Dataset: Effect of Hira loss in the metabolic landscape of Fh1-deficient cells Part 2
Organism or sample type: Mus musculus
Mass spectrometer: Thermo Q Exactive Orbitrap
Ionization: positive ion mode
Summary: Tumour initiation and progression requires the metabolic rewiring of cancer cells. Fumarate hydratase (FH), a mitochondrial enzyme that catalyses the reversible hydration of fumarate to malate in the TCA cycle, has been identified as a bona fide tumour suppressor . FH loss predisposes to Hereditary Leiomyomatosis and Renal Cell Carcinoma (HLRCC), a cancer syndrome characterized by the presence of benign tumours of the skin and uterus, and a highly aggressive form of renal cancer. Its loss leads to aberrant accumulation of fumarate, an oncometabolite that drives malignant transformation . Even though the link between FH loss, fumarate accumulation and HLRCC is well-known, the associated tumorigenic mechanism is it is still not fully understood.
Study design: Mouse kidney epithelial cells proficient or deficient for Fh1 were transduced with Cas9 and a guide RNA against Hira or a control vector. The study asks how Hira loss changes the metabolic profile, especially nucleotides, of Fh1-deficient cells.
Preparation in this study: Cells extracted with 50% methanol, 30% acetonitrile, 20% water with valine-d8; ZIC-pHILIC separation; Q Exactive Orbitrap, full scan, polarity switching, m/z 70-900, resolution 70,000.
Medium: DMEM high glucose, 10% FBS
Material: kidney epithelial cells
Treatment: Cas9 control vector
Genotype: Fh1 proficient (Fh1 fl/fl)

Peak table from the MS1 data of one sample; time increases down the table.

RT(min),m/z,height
10.13,430.071,1.3e5
10.13,190.050,1.3e5
10.13,222.170,1.2e5
10.13,242.158,1.0e5
10.13,106.086,1.0e5
10.15,212.087,9.8e5
10.15,235.080,4.4e5
10.15,123.055,2.5e5
10.15,288.253,2.4e5
10.15,157.097,2.3e5
10.15,216.066,1.9e5
10.15,405.172,1.9e5
10.15,382.149,1.9e5
10.15,212.075,1.6e5
10.15,191.128,1.4e5
10.15,277.199,1.3e5
10.17,250.051,8.1e5
10.17,656.252,4.8e5
10.17,257.149,3.4e5
10.17,403.127,3.1e5
10.17,257.090,2.1e5
10.17,425.178,1.8e5
10.17,339.620,1.5e5
10.19,325.127,5.5e5
10.19,189.123,3.6e5
10.19,212.081,3.2e5
10.19,402.128,3.0e5
10.19,313.175,2.8e5
10.19,339.108,2.7e5
10.19,424.186,2.7e5
10.19,138.066,2.1e5
10.19,332.185,1.7e5
10.21,380.146,6.1e5
10.21,192.040,4.2e5
10.21,338.109,2.1e5
10.24,147.092,8.1e5
10.24,130.063,5.8e5
10.24,405.209,3.8e5
10.24,212.110,3.0e5
10.24,125.071,2.7e5
10.24,364.702,2.4e5
10.26,151.048,1.2e6
10.26,316.126,7.4e5
10.26,98.984,6.9e5
10.26,174.992,3.3e5
10.28,340.153,6.2e5
10.28,112.039,5.3e5
10.28,147.050,1.8e5
10.30,317.193,1.8e5
10.32,82.053,1.8e5
10.32,75.031,1.4e5
10.32,315.115,1.4e5
10.34,107.060,1.7e5
10.36,147.100,1.1e6
10.36,810.131,8.1e5
10.36,90.091,5.0e5
10.36,80.049,2.4e5
10.36,85.052,1.8e5
10.38,130.090,1.2e6
10.38,461.184,3.2e5
10.40,147.060,9.2e5
10.40,388.254,4.5e5
10.40,309.129,3.1e5
10.42,147.127,8.3e5
10.42,152.032,7.0e5
10.42,170.061,6.1e5
10.42,131.056,5.4e5
10.42,172.073,3.6e5
10.42,250.047,3.2e5
10.42,477.161,1.1e5
10.44,171.149,5.7e5
10.44,377.203,2.7e5
10.44,536.165,2.5e5
10.44,208.162,2.3e5
10.44,130.025,1.9e5
10.46,111.055,2.7e5
10.46,344.228,2.6e5
10.46,343.164,2.3e5
10.48,190.119,4.7e5
10.48,185.032,4.2e5
10.48,129.139,2.9e5
10.48,158.154,2.3e5
10.48,117.066,2.1e5
10.48,104.067,2.1e5
10.48,136.112,1.9e5
10.48,87.055,1.7e5
10.51,315.127,7.7e5
10.51,246.181,3.9e5
10.51,416.055,3.3e5
10.51,418.052,3.1e5
10.51,280.092,2.7e5
10.51,212.010,2.6e5
10.51,346.031,2.3e5
10.51,99.055,2.1e5
10.51,297.148,1.6e5
10.53,191.040,6.7e5
10.53,380.146,6.2e5
10.53,128.071,5.3e5
10.53,402.128,3.6e5
10.53,337.109,3.3e5
10.53,72.044,3.0e5
10.53,492.280,2.7e5
10.53,332.185,1.8e5
10.53,506.296,1.8e5
10.53,166.086,1.7e5
10.53,131.081,1.5e5
10.53,486.280,1.3e5
10.53,430.071,1.3e5
10.53,342.202,1.2e5
10.53,180.159,1.1e5
10.55,98.984,6.4e5
10.55,328.186,2.5e5
10.55,195.122,2.1e5
10.55,138.066,1.9e5
10.55,472.265,1.6e5
10.55,731.386,1.5e5
10.55,359.091,1.2e5
10.57,178.059,3.4e5
10.57,186.124,1.6e5
10.57,177.025,1.3e5
10.57,172.133,1.2e5
10.57,252.048,1.2e5
10.57,198.185,1.0e5
10.59,250.051,1.1e6
10.59,101.060,6.4e5
10.59,656.252,5.1e5
10.59,822.311,2.2e5
10.59,203.223,2.0e5
10.59,168.044,1.8e5
10.59,127.087,1.7e5
10.59,213.122,1.5e5
10.59,275.103,1.4e5
10.59,172.097,1.3e5
10.59,339.620,1.2e5
10.59,152.128,1.2e5
10.59,158.096,1.1e5
10.59,275.258,1.0e5
10.59,432.068,1.0e5
10.61,251.069,6.4e5
10.61,461.138,2.1e5
10.61,228.123,1.8e5
10.61,216.066,1.5e5
10.61,254.994,1.3e5
10.61,365.207,1.3e5
10.61,236.136,1.3e5
10.61,130.159,1.2e5
10.61,150.112,1.1e5
10.61,343.211,1.1e5
10.63,241.154,4.4e5
10.63,240.142,2.5e5
10.63,230.186,2.1e5
10.63,130.086,1.7e5
10.63,142.086,1.3e5
10.63,253.179,1.2e5
10.63,73.065,1.2e5
10.65,329.174,1.2e6
10.65,157.170,5.2e5
10.65,132.102,2.2e5
10.65,304.161,1.8e5
10.65,112.087,1.8e5
10.65,212.132,1.8e5
10.65,221.138,1.4e5
10.65,311.123,1.2e5
10.67,367.164,9.1e5
10.67,100.076,4.4e5
10.67,235.634,4.4e5
10.67,688.113,2.9e5
10.67,200.172,2.2e5
10.67,147.168,2.2e5
10.67,111.066,2.0e5
10.67,288.074,1.6e5
10.67,357.253,1.4e5
10.67,387.198,1.4e5
10.67,145.097,1.0e5
10.70,381.145,2.7e5
10.70,333.570,1.8e5
10.70,150.014,1.5e5
10.70,177.054,1.5e5
10.70,288.149,1.4e5
10.72,401.195,2.7e5
10.72,117.066,2.5e5
10.72,405.172,2.3e5
10.72,158.081,2.1e5
10.72,370.052,2.1e5
10.72,276.155,1.9e5
10.72,271.144,1.7e5
10.72,89.071,1.6e5
10.72,156.070,1.6e5
10.72,235.154,1.6e5
10.72,152.049,1.6e5
10.72,323.145,1.6e5
10.72,246.133,1.3e5
10.72,164.067,1.3e5
10.72,402.040,1.3e5
10.72,470.260,1.3e5
10.72,433.283,1.3e5
10.72,132.065,1.2e5
10.72,216.095,1.1e5
10.74,88.039,1.1e6
10.74,157.074,2.2e5
